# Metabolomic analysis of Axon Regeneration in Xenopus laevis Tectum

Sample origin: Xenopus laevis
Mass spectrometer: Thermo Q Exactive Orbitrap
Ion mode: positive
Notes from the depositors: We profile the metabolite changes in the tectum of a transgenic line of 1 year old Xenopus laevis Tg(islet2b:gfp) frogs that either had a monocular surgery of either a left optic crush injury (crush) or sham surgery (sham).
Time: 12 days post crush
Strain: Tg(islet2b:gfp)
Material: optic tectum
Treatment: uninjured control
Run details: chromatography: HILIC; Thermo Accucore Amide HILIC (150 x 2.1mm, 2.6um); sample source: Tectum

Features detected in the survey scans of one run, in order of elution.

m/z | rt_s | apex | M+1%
175.0011 | 162 | 3.6e5 | -
273.0833 | 162 | 3.3e5 | 14
813.5231 | 162 | 3.2e5 | 45
200.0536 | 162 | 3.1e5 | -
388.2402 | 162 | 3.0e5 | -
390.3351 | 162 | 2.6e5 | -
217.1039 | 162 | 2.6e5 | -
305.1559 | 162 | 2.2e5 | -
261.1299 | 162 | 2.1e5 | -
353.1440 | 162 | 2.1e5 | -
365.1559 | 162 | 1.7e5 | -
330.3142 | 162 | 1.6e5 | -
119.1178 | 162 | 1.5e5 | -
108.0572 | 162 | 1.4e5 | -
245.1640 | 162 | 1.4e5 | -
521.3343 | 162 | 1.3e5 | -
214.2522 | 162 | 1.3e5 | -
742.4667 | 162 | 1.1e5 | -
864.5504 | 162 | 9.9e4 | -
277.1039 | 162 | 9.7e4 | -
656.3922 | 162 | 8.9e4 | -
187.1435 | 162 | 8.6e4 | -
203.1384 | 162 | 8.3e4 | -
124.0759 | 162 | 7.7e4 | -
286.2729 | 162 | 7.6e4 | -
117.1022 | 162 | 7.3e4 | -
268.1030 | 162 | 7.2e4 | -
772.5247 | 162 | 7.1e4 | -
226.1277 | 162 | 6.8e4 | -
93.0570 | 162 | 6.5e4 | -
528.3278 | 162 | 5.7e4 | -
137.0483 | 163 | 1.5e5 | -
752.5129 | 163 | 1.3e5 | -
375.3438 | 163 | 1.0e5 | -
495.0886 | 163 | 9.3e4 | -
479.2948 | 163 | 6.7e4 | -
347.2245 | 163 | 5.7e4 | -
86.0591 | 163 | 5.6e4 | -
190.1432 | 163 | 4.2e4 | -
82.0421 | 164 | 1.2e5 | -
